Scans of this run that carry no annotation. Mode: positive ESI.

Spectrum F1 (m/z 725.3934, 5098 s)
709.5981[9]
708.5693[93]
707.8239[82]
707.0297[25]
689.4359[11]
667.6092[13]
666.6957[78]
664.1173[12]
628.6127[10]
627.6938[18]
608.8744[100]
605.5095[8]
601.5672[10]
594.6960[8]
590.9200[12]
580.5866[18]
548.3508[8]
525.4113[9]
473.3191[9]
471.5472[8]
467.7870[8]
429.3557[9]
382.8521[10]
365.4236[42]
364.3951[27]
362.3258[9]
361.1948[9]
340.1522[53]

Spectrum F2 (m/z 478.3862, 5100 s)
432.7779[2]
428.7140[3]
419.8507[100]
418.8567[4]
400.9048[3]
360.8377[43]
322.9135[23]
304.9023[23]
263.9015[6]
245.8904[4]
233.7385[3]
220.0800[2]
210.9141[2]
174.8072[3]
167.9931[12]
167.0673[2]
128.9174[2]
102.1265[5]
93.8966[2]

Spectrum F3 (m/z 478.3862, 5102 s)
474.3271[9]
463.4549[13]
462.2343[18]
461.3241[87]
460.3052[100]
454.4089[14]
450.3334[11]
447.2386[35]
444.3677[10]
443.3858[24]
437.1804[13]
435.0439[20]
433.4338[22]
422.6982[8]
421.2477[25]
419.1320[37]
394.2796[10]
392.7496[18]
348.7238[11]
343.1129[20]
342.0193[13]
310.0859[10]
307.2949[22]
296.3242[19]
279.1975[23]
254.2834[11]
200.0418[8]
183.0241[11]

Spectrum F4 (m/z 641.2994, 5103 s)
624.1329[100]
609.6290[2]
597.4882[2]
586.3619[1]
583.2579[1]
581.6448[2]
581.0135[1]
579.6157[1]
578.6489[1]
567.4553[1]
559.6517[3]
554.6086[2]
524.7635[2]
524.0754[1]
511.3074[2]
506.1108[2]
497.3656[2]
454.3664[2]
437.5071[1]
371.4195[1]
369.1842[1]
340.0261[13]
312.3068[1]
276.9902[1]
274.3328[1]
267.2018[52]
249.3006[3]
193.1508[2]

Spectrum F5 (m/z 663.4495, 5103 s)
663.4500[2]
607.3887[22]
551.3261[75]
495.2634[100]
439.2013[13]

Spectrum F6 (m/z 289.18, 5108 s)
272.9708[10]
272.1224[26]
271.2697[61]
259.2822[12]
254.2603[3]
253.1343[5]
249.0288[5]
248.0505[24]
247.1897[7]
236.1353[7]
230.0900[39]
228.9668[100]
227.1896[22]
217.8462[7]
215.1703[7]
209.2158[12]
206.9659[3]
194.9341[3]
180.1081[5]
171.1591[3]
151.1945[6]
138.9615[2]
135.0421[16]
107.1269[57]
106.1336[71]
105.0466[2]
101.1119[7]
89.0821[4]

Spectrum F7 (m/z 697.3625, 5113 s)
688.9144[2]
688.1972[3]
680.2056[100]
678.9913[22]
660.6425[2]
640.5111[4]
638.5297[3]
637.5887[3]
635.7278[2]
634.1890[4]
612.3806[7]
599.5725[5]
580.8285[12]
573.9396[2]
566.7623[4]
553.1621[3]
546.1631[4]
509.4414[5]
481.5265[3]
473.6644[3]
441.6792[3]
371.4272[3]
339.9463[41]
323.3095[86]
312.2046[3]
311.3274[15]
167.2117[3]
139.1647[2]

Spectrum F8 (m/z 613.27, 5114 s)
604.9611[4]
596.9700[5]
596.2785[100]
595.6364[50]
586.5916[7]
566.8391[4]
555.2087[20]
532.0060[4]
530.1090[4]
528.5155[8]
500.9210[4]
496.3664[8]
481.3630[6]
439.3483[4]
417.3508[3]
358.1615[9]
357.1977[24]
356.2598[4]
349.7740[5]
341.3887[9]
339.9319[31]
314.8786[5]
312.2716[3]
311.3524[9]
265.3302[4]
245.0271[5]
238.7695[7]
179.2084[4]

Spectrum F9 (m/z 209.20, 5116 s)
191.0409[99]
166.9894[58]
149.8168[1]
149.0463[100]
139.1756[7]

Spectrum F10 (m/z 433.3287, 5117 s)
416.4323[7]
415.2887[4]
397.1520[1]
390.2437[1]
375.1715[3]
374.3552[1]
373.2231[1]
370.3611[2]
347.9144[1]
329.3012[2]
322.8977[3]
320.9312[10]
318.9236[4]
307.1272[26]
303.3030[2]
297.2746[1]
293.1539[34]
289.1822[98]
287.7146[2]
275.1517[100]
272.9052[1]
167.1746[2]
148.9536[24]
141.0907[92]
127.0822[68]
85.0855[48]

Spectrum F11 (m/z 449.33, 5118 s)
432.7873[9]
431.4337[8]
406.2639[3]
393.1641[2]
392.1998[4]
391.2077[16]
389.3853[4]
375.3709[4]
371.1573[2]
364.3789[2]
349.1861[2]
331.1779[2]
320.0918[5]
315.2843[2]
313.2669[3]
309.3044[42]
308.1719[42]
307.3521[6]
293.0696[4]
291.1823[95]
290.1794[100]
289.2548[48]
287.9799[2]
167.1371[2]
151.0466[4]
149.9848[7]
149.0881[8]
142.1215[82]

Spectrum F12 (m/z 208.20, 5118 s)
100.1111[100]

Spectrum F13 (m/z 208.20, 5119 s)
191.1563[64]
190.1597[12]
181.2317[16]
168.0597[7]
167.0414[55]
166.2141[41]
149.0576[23]
148.1119[36]
139.0703[100]
107.0890[10]
83.1161[7]

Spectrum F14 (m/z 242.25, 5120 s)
225.2010[14]
224.2372[28]
216.1783[2]
214.2485[4]
207.2235[6]
205.9179[4]
201.0919[3]
200.0632[6]
198.1968[4]
197.1473[2]
184.1088[100]
183.0563[34]
182.0097[82]
165.0840[10]
160.0249[5]
157.8985[1]
156.1930[15]
136.1619[3]
130.0268[3]
113.0568[2]
102.1156[2]
98.1153[2]
76.0672[2]

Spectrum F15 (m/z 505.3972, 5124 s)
497.2595[55]
488.5516[40]
487.5635[100]
485.7601[8]
478.5022[11]
474.2111[8]
469.5198[9]
467.4123[18]
463.7892[14]
461.3179[14]
447.2988[14]
444.8592[17]
435.5280[10]
429.6706[7]
428.3389[9]
417.2727[12]
386.2080[12]
370.9623[19]
369.9847[12]
369.1410[21]
329.1764[8]
312.3433[7]
287.3464[9]
281.0823[9]
268.8893[13]
217.2661[17]
179.1261[19]
149.0025[14]

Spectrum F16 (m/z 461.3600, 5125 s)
444.3556[1]
443.2977[4]
404.1771[2]
403.2928[5]
321.2176[28]
307.2065[41]
303.8301[2]
303.0828[79]
300.8470[1]
289.1716[100]
288.0850[4]
175.0124[1]
167.0664[2]
155.1357[62]
149.0238[9]
141.1566[70]
113.1247[5]
99.0998[40]
85.1179[36]

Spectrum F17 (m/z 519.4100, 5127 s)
503.4089[32]
502.6106[45]
501.6898[100]
492.4585[45]
477.5119[18]
474.1177[14]
465.5143[15]
462.0597[20]
461.1933[48]
459.3932[51]
443.0496[18]
431.4022[11]
420.3763[25]
418.4064[12]
415.2819[9]
407.2223[10]
403.2548[16]
393.3111[17]
383.4287[10]
371.3771[13]
337.6898[13]
321.1888[9]
314.9839[15]
261.1470[29]
249.1866[12]
235.2237[8]
197.2336[12]
194.1132[13]

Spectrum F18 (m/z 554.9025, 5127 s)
536.6036[45]
329.8073[7]
301.3264[11]
298.3362[58]
297.3338[100]
296.3291[46]
283.7850[7]
225.1007[6]
221.9152[7]
140.1529[7]
99.8681[8]

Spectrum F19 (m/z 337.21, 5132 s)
328.3387[15]
321.3114[7]
319.3540[100]
309.2279[3]
302.9510[3]
302.3180[6]
295.2844[6]
279.0604[11]
277.1930[11]
263.2586[8]
259.2494[9]
226.1582[19]
223.1556[7]
221.9652[5]
207.2507[12]
182.9300[3]
181.0737[5]
179.0287[7]
158.9290[34]
151.1145[5]
137.0150[5]
100.0897[5]
99.0821[4]

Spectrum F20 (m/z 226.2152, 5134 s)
209.9225[2]
209.1435[35]
208.1686[100]
198.0246[3]
194.2195[18]
193.2411[5]
191.1068[7]
186.2004[6]
185.1975[13]
184.0617[5]
182.1726[4]
181.1266[8]
180.1258[98]
178.1355[6]
173.1558[3]
169.2084[46]
167.1559[26]
166.1249[85]
153.1809[6]
151.1313[11]
142.1551[3]
138.1209[3]
126.0975[11]
125.0911[6]
100.1389[61]
72.0398[52]
70.9729[2]
57.9965[33]

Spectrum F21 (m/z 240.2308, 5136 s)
225.1091[6]
223.1906[67]
213.1182[4]
212.0713[3]
210.1721[4]
206.2413[9]
204.1867[4]
194.2269[58]
183.0820[30]
182.0260[100]
181.0215[86]
180.1246[92]
178.2001[3]
176.2268[2]
170.1563[4]
168.1147[12]
167.2121[6]
166.1948[9]
163.2094[3]
155.0847[5]
147.1681[5]
141.1801[12]
130.1556[4]
123.1594[11]
105.0868[3]
101.1121[4]
89.0737[2]
72.0342[24]

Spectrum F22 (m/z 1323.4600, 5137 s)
1323.4545[100]
1306.9080[26]
1305.6899[12]
1304.9598[22]
1280.0532[15]
1273.9043[9]
1265.5111[7]
1264.2944[28]
1262.4280[5]
1238.5323[24]
1230.1666[6]
1211.4458[8]
1209.0885[29]
1188.2740[23]
1165.0889[8]
1160.5463[8]
1098.8750[11]
1025.1532[21]
970.6446[10]
924.8140[4]
919.9204[13]
838.6633[10]
835.8286[4]
638.7422[14]
564.9880[13]
356.6731[6]

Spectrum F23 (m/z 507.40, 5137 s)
486.9205[76]
437.6727[70]
416.3754[75]
361.7826[70]
315.9253[63]
303.1344[78]
271.0498[69]
243.0130[100]
233.8623[64]
191.1055[95]
181.1285[69]
173.0936[91]
167.9916[83]
98.9285[70]
93.9635[76]

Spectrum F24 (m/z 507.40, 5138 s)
495.0486[13]
491.4058[14]
490.7222[54]
489.3907[100]
477.3166[17]
471.4695[14]
461.3867[17]
449.3287[30]
448.3562[14]
447.4385[35]
437.4186[11]
435.1873[20]
429.3444[21]
425.3195[20]
395.1730[24]
393.0337[29]
372.1932[25]
371.2401[53]
315.2986[25]
297.6984[13]
252.0807[26]
242.9887[16]
237.2293[14]
235.1730[13]
225.1410[24]
197.1987[13]
191.1706[15]
156.1007[12]

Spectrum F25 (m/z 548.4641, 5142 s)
540.9328[13]
532.4695[33]
531.4583[100]
530.4540[62]
522.5685[13]
521.1592[15]
501.3209[12]
491.2589[13]
490.3486[18]
489.3754[23]
488.4840[16]
464.1297[32]
462.9936[16]
460.2914[13]
430.4532[23]
418.2244[12]
413.3124[17]
412.1327[14]
405.7969[17]
387.3601[13]
381.1925[16]
356.7838[21]
353.3824[13]
307.3544[14]
305.1315[18]
293.2337[14]
280.1141[17]
217.1476[15]

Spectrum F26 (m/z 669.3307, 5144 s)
652.1898[100]
650.9334[11]
650.0309[3]
611.3958[2]
610.0441[2]
609.2305[2]
593.6322[2]
585.4474[2]
573.2784[1]
565.0512[2]
563.9169[3]
557.5281[3]
552.6934[11]
550.9597[3]
540.8136[2]
529.1685[3]
437.1740[2]
435.9296[2]
395.2073[2]
392.4410[3]
356.2008[2]
340.9409[2]
339.9588[31]
311.2841[3]
295.9885[3]
295.2414[82]
284.1404[1]
283.1847[4]

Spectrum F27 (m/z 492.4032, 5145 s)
484.2443[21]
476.5331[8]
475.5765[27]
474.7312[50]
464.2551[12]
460.1800[8]
458.3104[14]
457.4118[9]
456.2572[11]
452.2810[10]
449.5190[17]
447.4332[100]
439.4600[8]
436.2884[30]
434.2602[17]
433.2358[13]
432.2922[26]
411.2322[7]
362.3725[8]
357.3561[8]
350.1317[10]
307.3208[9]
299.0484[7]
289.0985[11]
285.1510[14]
270.9207[9]
270.3133[27]
252.2098[9]

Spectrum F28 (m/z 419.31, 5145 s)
360.8371[100]
359.8265[4]
353.7434[2]
335.3926[2]
311.1493[2]
256.8326[2]
250.9495[2]
236.0782[2]
149.0228[17]
113.8762[2]

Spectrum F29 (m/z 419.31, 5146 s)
403.4319[3]
402.4646[11]
401.2654[17]
390.1759[3]
383.3925[6]
363.3397[4]
361.2399[8]
359.3110[5]
345.3337[3]
335.1465[3]
307.2219[3]
301.2464[3]
293.1910[37]
289.2349[25]
284.1598[4]
279.1516[12]
275.1626[100]
274.0360[6]
261.2211[15]
237.0302[2]
191.2133[2]
167.1933[2]
149.0823[14]
140.9377[19]
127.1308[85]
125.1688[3]
113.1418[18]
85.1217[20]

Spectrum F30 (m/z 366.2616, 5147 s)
366.2669[55]
321.2987[36]
197.0588[100]
179.9917[25]
91.0988[24]

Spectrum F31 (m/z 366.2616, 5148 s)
359.0160[5]
349.3950[100]
348.2798[27]
340.0259[24]
324.2687[12]
323.1887[5]
321.2398[23]
320.3739[17]
311.2722[5]
308.9834[83]
307.3266[15]
304.3448[5]
291.9696[17]
281.9038[9]
279.2053[13]
260.1783[6]
252.2151[5]
227.2528[14]
213.1665[4]
203.2486[5]
199.9878[12]
171.9310[8]
169.1631[8]
156.1685[4]
149.1690[4]
125.1529[6]
106.0896[9]
86.0893[7]

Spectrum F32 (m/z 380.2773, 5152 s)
364.0286[17]
363.1971[100]
362.3798[82]
345.2466[20]
324.2896[27]
322.9888[52]
321.9706[81]
321.2239[55]
320.2285[51]
306.1702[38]
294.9948[20]
294.1872[37]
278.0884[8]
268.1807[41]
238.0518[40]
235.0800[21]
226.9972[13]
199.0859[21]
180.1481[23]
176.0711[15]
155.1565[22]
151.1893[27]
123.0231[41]
109.1430[10]
107.9578[22]

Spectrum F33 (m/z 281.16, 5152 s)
233.7370[13]
216.9916[12]
210.9398[11]
199.7762[13]
173.9742[11]
162.7941[13]
154.9736[11]
151.0270[100]
150.0260[89]
149.0226[76]
142.9654[12]
133.9917[12]
117.0773[11]

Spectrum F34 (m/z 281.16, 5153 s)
264.2539[8]
263.2562[12]
257.2749[1]
245.2774[6]
239.9783[2]
239.2244[2]
235.0915[3]
225.1374[2]
223.2057[1]
221.1353[2]
207.1146[100]
206.0804[41]
205.0783[23]
193.1953[2]
183.2319[2]
165.1864[1]
151.0688[17]
150.0994[9]
149.0121[7]

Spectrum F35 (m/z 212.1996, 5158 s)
212.1985[53]
195.2238[43]
194.0785[48]
179.2139[15]
178.2195[1]
170.2029[14]
167.9704[7]
166.1736[34]
155.1546[11]
154.1127[3]
153.1224[19]
152.1651[64]
150.1900[3]
149.1760[6]
141.1404[100]
140.0111[7]
138.0702[6]
136.1738[13]
130.1028[2]
126.1426[23]
123.1446[28]
121.9665[4]
114.0507[27]
113.0992[7]
112.1028[2]
81.0957[6]
57.0473[2]

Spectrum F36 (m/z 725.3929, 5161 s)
717.1025[10]
715.7545[6]
708.4734[76]
707.6617[21]
706.7380[22]
689.8373[5]
686.9950[4]
667.4223[7]
666.5475[60]
665.4058[6]
647.5708[6]
640.1089[5]
638.5827[5]
627.6317[17]
625.2383[4]
608.7496[45]
605.4955[4]
550.6613[7]
542.6200[8]
399.9478[4]
365.2848[21]
364.2903[27]
362.1526[20]
356.1551[8]
351.3964[100]
340.0604[31]
302.1039[6]
267.2061[4]

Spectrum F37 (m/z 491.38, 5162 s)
482.9922[52]
474.4199[100]
473.4022[84]
469.4464[22]
463.2080[12]
455.5496[24]
449.3937[18]
435.4166[80]
433.6959[38]
431.9314[56]
401.3550[15]
399.4047[23]
397.2762[20]
394.4484[33]
379.3255[31]
366.4356[23]
361.4434[15]
356.0699[14]
354.9510[16]
333.2788[36]
325.1672[22]
322.1030[12]
295.2827[20]
293.1555[14]
269.1924[24]
224.0998[19]
219.1226[41]
179.0425[12]

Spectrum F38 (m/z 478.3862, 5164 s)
419.8506[100]
418.8538[3]
411.7241[3]
381.7571[3]
360.8374[38]
343.8651[3]
322.9134[29]
304.9032[25]
263.8999[8]
259.8878[2]
245.8877[3]
213.9338[2]
167.9926[14]
130.8983[2]
102.1271[6]
97.9240[2]
90.9410[3]

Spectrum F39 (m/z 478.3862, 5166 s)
462.4366[22]
461.3361[48]
460.3242[100]
449.2054[9]
443.2988[10]
437.0670[5]
436.1998[7]
433.3471[22]
423.3510[10]
421.3025[9]
420.3354[19]
419.4235[45]
417.9665[26]
417.0569[6]
402.3429[7]
397.1644[5]
393.7023[23]
361.3172[5]
343.3503[8]
338.3700[6]
322.0416[5]
316.2885[6]
314.2071[4]
309.0789[9]
225.9375[5]
168.0209[12]
163.1472[7]
149.1103[8]

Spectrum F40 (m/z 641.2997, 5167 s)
624.3484[100]
623.1251[8]
615.6128[1]
583.5346[2]
582.1396[2]
581.3611[2]
580.6908[1]
556.8617[3]
551.2004[1]
528.5697[2]
506.8625[2]
501.1727[1]
487.0924[3]
483.3526[2]
459.4080[2]
437.3167[2]
386.8561[1]
342.2632[3]
340.0259[25]
306.0951[1]
299.2441[1]
283.2200[1]
267.3196[36]
256.2850[2]
249.3040[5]
239.2756[1]
165.1552[3]
123.0597[2]

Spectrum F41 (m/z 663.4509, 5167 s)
663.4489[3]
607.3881[21]
551.3265[72]
495.2635[100]
439.2012[13]

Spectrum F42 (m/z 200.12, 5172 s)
183.1689[100]
182.0827[54]
159.0769[28]
157.1247[9]
154.1677[59]
139.9262[61]
136.0861[4]
103.1101[35]
84.0185[7]

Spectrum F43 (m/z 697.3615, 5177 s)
689.6103[3]
688.9508[3]
680.2368[100]
678.6440[6]
671.3240[2]
661.4642[2]
653.3839[3]
643.6534[2]
638.4434[4]
637.7108[4]
624.5317[2]
619.7712[3]
580.7075[9]
577.8012[2]
573.5136[3]
567.1650[3]
552.6978[3]
494.5207[2]
473.3604[2]
470.0923[2]
469.3205[2]
397.4308[2]
340.1417[41]
323.4026[100]
311.3619[10]
306.1781[2]
305.3228[17]
235.2470[2]

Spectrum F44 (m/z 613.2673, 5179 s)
598.0999[4]
596.7982[8]
596.1202[100]
594.8072[15]
581.4866[4]
578.6956[4]
576.9933[3]
575.7580[3]
567.6966[3]
553.4905[8]
550.5797[4]
529.1899[6]
528.1976[4]
517.3019[3]
496.6924[4]
483.2866[5]
482.1566[3]
470.5511[4]
454.4370[3]
453.1179[3]
359.0513[5]
358.1694[8]
357.0736[16]
342.1663[3]
339.9706[30]
264.0715[6]
239.2449[43]
223.1873[5]

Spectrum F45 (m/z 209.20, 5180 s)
191.0133[87]
180.8993[1]
167.0142[53]
153.0641[2]
149.0238[100]

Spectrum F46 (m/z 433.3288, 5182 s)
425.3570[1]
416.3661[4]
415.4593[8]
397.2929[1]
375.1525[3]
369.3391[1]
345.1622[2]
322.9558[6]
321.9081[1]
321.0021[7]
318.9595[1]
307.1427[27]
293.1721[23]
289.1383[99]
288.2592[5]
287.0696[3]
285.2157[1]
279.3275[1]
275.9617[1]
275.0553[100]
211.0494[1]
167.0389[1]
155.1852[2]
154.1833[4]
149.0476[23]
141.0853[73]
127.0987[69]
85.0893[43]

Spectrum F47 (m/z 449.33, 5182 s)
431.3978[17]
430.0098[2]
408.1640[2]
391.4178[7]
390.3268[2]
371.1689[2]
355.3973[2]
323.3865[3]
311.1653[3]
309.2319[42]
308.2323[35]
307.3361[5]
291.2120[94]
290.1808[65]
289.1586[42]
282.3469[2]
281.0826[3]
268.2471[2]
151.1258[6]
150.0151[4]
149.0904[11]
143.8555[2]
142.1273[66]
141.1361[100]
125.1461[2]
99.1382[28]
87.1039[4]
85.1024[34]

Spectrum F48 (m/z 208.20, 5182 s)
208.2050[100]
208.1686[25]
208.1361[1]
208.0991[1]

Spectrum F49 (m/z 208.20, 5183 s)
193.0852[4]
191.1425[33]
190.2301[26]
166.9050[60]
164.2153[6]
149.1220[100]
99.0521[8]

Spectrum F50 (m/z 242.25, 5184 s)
226.2814[3]
224.9899[5]
224.2510[20]
214.9696[4]
207.2571[7]
206.1347[6]
200.8659[6]
200.1320[4]
198.2069[2]
197.1815[7]
189.1782[4]
185.0349[11]
184.1751[100]
183.0159[41]
182.0596[71]
173.0857[1]
169.1465[1]
143.0805[35]
139.9194[2]
130.0955[2]
112.0273[3]
111.0596[2]
97.0319[4]
55.9814[2]

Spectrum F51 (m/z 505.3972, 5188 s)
497.3246[100]
495.8098[33]
488.5188[53]
487.6983[55]
463.3049[20]
461.5030[21]
448.3705[17]
447.1772[45]
446.4517[19]
445.0710[19]
439.3159[24]
435.3664[17]
420.3627[22]
419.7159[26]
386.4317[21]
379.3881[26]
369.3542[17]
341.4142[22]
327.8681[22]
317.1953[30]
289.1667[20]
233.1752[18]
208.2512[20]
205.2172[23]
193.0958[17]
164.9367[18]
127.0047[34]
123.0965[17]

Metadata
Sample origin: Homo sapiens
Acquired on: LTQ Orbitrap Velos
Run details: material: primary human microvascular endothelial cells; method: lipidomics, positive mode, HSS T3 column, LTQ Orbitrap Velos; time: 12 h; treatment: icMERS-CoV infection; extract: MPLEx chloroform phase (lipids)
Title: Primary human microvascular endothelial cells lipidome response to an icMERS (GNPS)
